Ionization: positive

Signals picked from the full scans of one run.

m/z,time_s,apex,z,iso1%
314.270,888,1.5e1,-,-
241.884,888,3.5e1,-,-
506.446,888,2.0e1,-,-
550.509,888,1.7e1,-,-
542.533,888,1.2e1,-,-
100.966,888,1.1e1,-,-
112.972,888,1.0e1,-,-
539.165,889,4.5e1,-,-
110.022,889,4.2e1,-,-
552.497,889,2.1e1,-,-
554.518,889,2.0e1,-,-
563.501,889,1.1e1,-,-
285.901,889,9.1e0,-,-
302.963,889,2.0e1,-,-
454.415,889,1.3e1,-,-
300.967,889,1.1e1,-,-
103.961,889,8.1e0,-,-
109.524,889,6.7e0,-,-
269.093,889,5.1e0,-,-
494.444,890,3.0e1,-,-
632.573,890,1.7e1,-,-
493.431,890,9.3e0,-,-
101.076,890,3.3e1,-,-
574.510,890,1.6e1,-,-
442.437,890,1.1e1,-,-
506.454,891,2.3e1,-,-
467.265,891,2.2e1,-,-
560.485,891,2.0e1,-,-
484.476,891,1.4e1,-,-
617.577,891,8.6e0,-,-
505.442,891,6.7e0,-,-
124.969,891,6.7e0,-,-
645.569,891,6.1e0,-,-
245.878,891,3.6e1,-,-
522.474,891,2.4e1,-,-
468.254,891,1.1e1,-,-
492.425,892,2.0e1,-,-
516.420,892,1.2e1,-,-
630.564,892,1.0e1,-,-
180.974,892,8.1e0,-,-
544.468,892,1.7e1,-,-
470.446,892,1.6e1,-,-
604.534,892,1.6e1,-,-
137.968,892,1.4e1,-,-
115.971,893,3.8e1,-,-
606.554,893,2.5e1,-,-
536.480,893,2.3e1,-,-
620.589,893,2.0e1,-,-
311.249,893,1.7e1,-,-
549.490,893,8.8e0,-,-
580.537,894,3.0e1,-,-
593.551,894,1.3e1,-,-
591.529,894,1.2e1,-,-
273.159,894,9.1e0,-,-
111.906,894,7.7e0,-,-
576.519,894,1.8e1,-,-
146.986,894,1.5e1,-,-
546.475,895,2.6e1,-,-
632.584,895,2.0e1,-,-
467.248,895,2.0e1,-,-
648.594,895,1.8e1,-,-
284.906,895,4.1e1,-,-
165.994,895,3.9e1,-,-
563.484,895,1.8e1,-,-
647.399,895,1.4e1,-,-
179.995,895,8.7e0,-,-
506.447,896,2.7e1,-,-
532.451,896,2.2e1,-,-
691.400,896,1.1e1,-,-
730.517,896,9.1e0,-,-
128.955,896,9.1e0,-,-
505.224,896,3.8e1,-,-
165.989,896,3.8e1,-,-
256.908,896,2.0e1,-,-
590.529,896,2.0e1,-,-
207.017,896,7.1e0,-,-
539.174,897,2.8e1,-,-
582.562,897,1.7e1,-,-
614.544,897,1.1e1,-,-
536.490,897,4.2e1,-,-
117.965,897,2.2e1,-,-
137.963,897,1.9e1,-,-
642.438,897,1.7e1,-,-
642.553,897,1.1e1,-,-
245.874,898,3.5e1,-,-
138.985,898,3.4e1,-,-
496.457,898,3.3e1,-,-
606.567,898,2.9e1,-,-
566.535,898,2.6e1,-,-
523.484,898,1.3e1,-,-
639.105,898,1.2e1,-,-
103.961,898,1.1e1,-,-
484.453,899,2.0e1,-,-
575.494,899,1.2e1,-,-
618.567,899,2.5e1,-,-
509.464,899,1.1e1,-,-
646.592,900,1.9e1,-,-
558.479,900,1.5e1,-,-
165.994,900,4.2e1,-,-
520.446,900,2.7e1,1,48
146.989,900,1.8e1,-,-
548.493,901,3.7e1,-,-
715.151,901,2.2e1,-,-
554.546,901,2.0e1,-,-
478.416,901,1.9e1,-,-
577.522,901,1.3e1,-,-
510.478,901,3.2e1,-,-
453.764,901,3.0e1,-,-
114.018,901,2.3e1,-,-
583.560,901,1.2e1,-,-
241.880,902,5.0e1,-,-
482.442,902,2.9e1,-,-
523.467,902,1.9e1,-,-
112.978,902,1.8e1,-,-
338.327,902,1.4e1,-,-
548.481,902,3.6e1,-,-
539.167,902,3.0e1,-,-
498.485,902,2.1e1,-,-
662.605,902,1.7e1,-,-
621.562,902,1.6e1,-,-
302.964,902,1.4e1,-,-
649.592,902,1.1e1,-,-
598.422,903,3.2e1,-,-
286.895,903,2.4e1,-,-
137.969,903,2.2e1,-,-
240.888,903,1.0e1,-,-
534.477,903,3.0e1,-,-
128.960,903,1.5e1,-,-
524.491,904,3.1e1,-,-
158.970,904,3.0e1,-,-
608.582,904,2.8e1,-,-
140.961,904,2.6e1,-,-
256.911,904,2.3e1,-,-
610.592,904,2.2e1,-,-
282.270,904,1.8e1,-,-
591.534,904,1.6e1,-,-
586.498,904,1.3e1,-,-
451.420,904,1.0e1,-,-
159.972,904,8.4e0,-,-
284.902,904,4.9e1,-,-
142.992,904,4.2e1,-,-
138.983,904,3.5e1,-,-
604.534,904,3.0e1,1,43
540.519,904,3.0e1,-,-
574.498,904,2.6e1,-,-
618.553,904,2.4e1,-,-
100.965,904,2.4e1,-,-
125.977,904,2.1e1,-,-
110.526,904,1.8e1,-,-
633.564,904,1.1e1,-,-
451.769,904,1.0e1,-,-
391.801,904,7.1e0,-,-
646.579,905,2.0e1,-,-
103.967,905,1.3e1,-,-
456.436,905,1.3e1,-,-
510.468,905,3.6e1,-,-
505.231,905,2.8e1,-,-
535.477,905,2.4e1,-,-
515.325,906,3.8e1,-,-
616.540,906,1.8e1,-,-
674.622,906,1.7e1,-,-
504.416,906,1.6e1,-,-
109.030,906,8.1e0,-,-
496.454,906,4.3e1,-,-
516.414,906,1.4e1,-,-
497.449,906,1.1e1,-,-
453.764,907,3.6e1,-,-
606.555,907,3.1e1,-,-
602.535,907,2.5e1,-,-
300.889,907,1.7e1,-,-
244.879,907,1.5e1,-,-
354.922,907,1.4e1,-,-
242.888,907,1.2e1,-,-
522.474,907,4.9e1,-,-
480.420,907,1.9e1,-,-
527.515,907,1.5e1,-,-
311.247,907,1.2e1,-,-
142.995,908,5.0e1,-,-
580.542,908,3.4e1,-,-
137.974,908,2.3e1,-,-
131.538,908,9.1e0,-,-
590.524,908,3.3e1,-,-
512.492,908,3.0e1,-,-
156.994,908,2.1e1,-,-
112.971,908,1.5e1,-,-
124.967,908,1.4e1,-,-
663.605,908,1.0e1,-,-
163.994,909,3.1e1,-,-
511.472,909,1.6e1,-,-
492.428,909,1.6e1,-,-
614.523,909,1.4e1,-,-
207.018,909,1.1e1,-,-
101.016,909,4.3e1,-,-
109.526,909,2.0e1,-,-
509.467,909,1.8e1,-,-
101.969,909,1.4e1,-,-
576.513,910,3.4e1,-,-
554.529,910,3.0e1,-,-
103.966,910,1.9e1,-,-
102.134,910,1.4e1,-,-
578.525,910,3.8e1,-,-
546.473,910,3.2e1,-,-
454.408,910,1.7e1,-,-
927.163,911,1.7e1,-,-
649.626,911,1.4e1,-,-
515.331,911,5.0e1,-,-
520.461,911,3.8e1,-,-
484.468,911,2.5e1,-,-
510.362,911,2.4e1,-,-
715.147,911,2.4e1,-,-
558.459,911,1.9e1,-,-
284.902,912,3.6e1,-,-
100.967,912,2.8e1,-,-
579.527,912,1.4e1,-,-
554.536,912,3.0e1,-,-
567.526,912,1.9e1,-,-
369.290,912,1.4e1,-,-
526.494,913,3.2e1,-,-
341.915,913,2.7e1,-,-
572.487,913,2.4e1,-,-
178.990,913,1.8e1,-,-
125.978,913,1.6e1,-,-
492.436,913,1.6e1,-,-
527.504,913,1.4e1,-,-
124.964,913,1.2e1,-,-
552.519,913,4.8e1,-,-
534.479,913,3.7e1,-,-
140.962,913,3.1e1,-,-
518.438,913,2.2e1,-,-
607.574,913,2.1e1,-,-
799.484,913,1.8e1,-,-
536.491,914,4.5e1,-,-
284.906,914,3.8e1,-,-
624.589,914,2.6e1,-,-
504.415,914,1.3e1,-,-
464.402,914,1.0e1,-,-
245.877,914,3.6e1,-,-
646.585,914,2.3e1,-,-
513.494,914,1.4e1,-,-
677.433,914,1.1e1,-,-
111.608,914,1.1e1,-,-
594.570,915,3.2e1,-,-
622.595,915,2.8e1,-,-
300.890,915,2.5e1,-,-
602.526,915,2.1e1,-,-
313.259,915,2.0e1,-,-
660.595,915,2.0e1,-,-
614.549,915,1.8e1,-,-
633.576,915,1.5e1,-,-
587.499,915,1.2e1,-,-
564.519,915,4.4e1,-,-
606.563,915,3.7e1,-,-
537.488,915,2.3e1,-,-
188.978,915,1.4e1,-,-
109.027,915,1.0e1,-,-
496.464,916,3.2e1,-,-
602.515,916,3.0e1,-,-
480.435,916,2.3e1,-,-
603.367,916,1.8e1,-,-
544.445,916,1.6e1,-,-
229.139,916,1.5e1,-,-
441.283,916,1.2e1,-,-
101.513,916,4.6e1,-,-
453.757,916,3.7e1,-,-
547.482,916,2.0e1,-,-
539.166,916,1.6e1,-,-
142.991,917,4.9e1,-,-
510.475,917,4.2e1,-,-
505.219,917,2.4e1,-,-
593.551,917,2.3e1,-,-
100.970,917,2.3e1,-,-
183.968,917,1.8e1,-,-
102.513,917,1.8e1,-,-
637.610,917,1.6e1,-,-
495.439,917,1.5e1,-,-
576.509,917,4.7e1,-,-
241.884,917,4.1e1,-,-
554.521,917,3.8e1,1,46
114.022,917,3.1e1,-,-
140.966,917,2.6e1,-,-
100.963,917,2.6e1,-,-
534.472,918,4.3e1,-,-
496.457,918,3.1e1,-,-
128.955,918,1.5e1,-,-
138.983,918,4.4e1,-,-
618.550,918,3.4e1,-,-
551.512,918,3.1e1,-,-
559.339,918,1.9e1,-,-
676.624,918,1.7e1,-,-
558.451,918,1.6e1,-,-
528.527,918,1.5e1,-,-
556.548,918,1.2e1,-,-
158.970,919,3.9e1,-,-
245.878,919,3.6e1,-,-
526.501,919,3.5e1,-,-
634.589,919,3.1e1,-,-
511.466,919,1.8e1,-,-
569.543,919,1.7e1,-,-
587.532,919,1.0e1,-,-
636.602,919,3.2e1,-,-
648.596,919,2.7e1,-,-
110.526,919,1.9e1,-,-
659.578,919,1.3e1,-,-
102.516,919,1.1e1,-,-
522.477,920,4.9e1,-,-
582.556,920,3.6e1,-,-
494.780,920,2.8e1,-,-
715.135,920,2.5e1,-,-
625.613,920,1.0e1,-,-
608.573,920,3.3e1,-,-
610.592,920,3.0e1,-,-
137.971,920,2.4e1,-,-
484.461,920,2.1e1,-,-
450.367,920,1.6e1,-,-
306.886,920,1.1e1,-,-
537.501,921,2.4e1,-,-
111.976,921,1.8e1,-,-
658.586,921,1.7e1,-,-
302.890,921,1.6e1,-,-
102.135,921,1.4e1,-,-
111.948,921,8.9e0,-,-
713.602,921,8.1e0,-,-
606.555,921,3.8e1,-,-
494.443,921,3.6e1,-,-
383.258,921,3.5e1,-,-
565.520,921,2.8e1,-,-
498.477,921,2.5e1,-,-
594.559,922,3.7e1,-,-
313.894,922,2.9e1,-,-
124.970,922,1.6e1,-,-
583.578,922,1.1e1,-,-
512.490,922,3.7e1,-,-
692.574,922,3.1e1,-,-
117.965,922,2.5e1,-,-
480.439,922,2.1e1,-,-
642.561,922,1.8e1,-,-
509.456,922,1.7e1,-,-
927.157,922,1.6e1,-,-
470.453,922,1.6e1,-,-
510.466,923,4.9e1,-,-
284.904,923,3.6e1,-,-
163.994,923,3.1e1,-,-
525.495,923,2.5e1,-,-
515.332,923,2.3e1,-,-
500.479,923,1.7e1,-,-
619.541,923,1.3e1,-,-
554.527,923,3.9e1,-,-
630.569,923,3.4e1,-,-
607.570,923,3.0e1,-,-
505.434,923,1.1e1,-,-
622.585,924,3.9e1,-,-
621.572,924,2.3e1,-,-
110.524,924,1.8e1,-,-
675.633,924,1.5e1,-,-
580.549,924,4.4e1,-,-
596.573,924,4.4e1,-,-
574.503,924,4.1e1,-,-
568.537,924,4.0e1,-,-
540.527,924,4.0e1,-,-
620.576,924,3.9e1,-,-
606.564,925,4.2e1,-,-
508.460,925,3.6e1,-,-
656.568,925,2.4e1,-,-
457.309,925,1.6e1,-,-
136.029,925,1.2e1,-,-
242.873,925,9.7e0,-,-
588.516,925,4.9e1,-,-
510.478,925,4.6e1,-,-
522.481,925,4.3e1,-,-
616.544,925,4.3e1,-,-
158.966,925,3.9e1,-,-
600.519,925,2.6e1,-,-
623.580,925,1.8e1,-,-
304.885,925,1.8e1,-,-
338.330,925,1.7e1,-,-
601.509,925,1.2e1,-,-
181.990,925,1.2e1,-,-
602.534,926,3.5e1,-,-
505.223,926,1.8e1,-,-
113.519,926,1.3e1,-,-
594.557,926,4.5e1,-,-
646.583,926,2.9e1,-,-
540.520,927,3.9e1,1,53
551.499,927,3.4e1,-,-
138.983,927,3.0e1,-,-
506.443,927,2.8e1,-,-
511.481,927,2.3e1,-,-
103.964,927,2.1e1,-,-
637.613,927,2.0e1,-,-
530.432,927,1.6e1,-,-
626.545,927,1.3e1,-,-
105.958,927,8.1e0,-,-
146.979,928,3.2e1,-,-
565.512,928,2.9e1,-,-
453.768,928,2.9e1,-,-
484.457,928,2.3e1,-,-
549.480,928,2.2e1,-,-
642.573,928,1.8e1,-,-
241.883,928,4.2e1,-,-
650.615,928,2.5e1,-,-
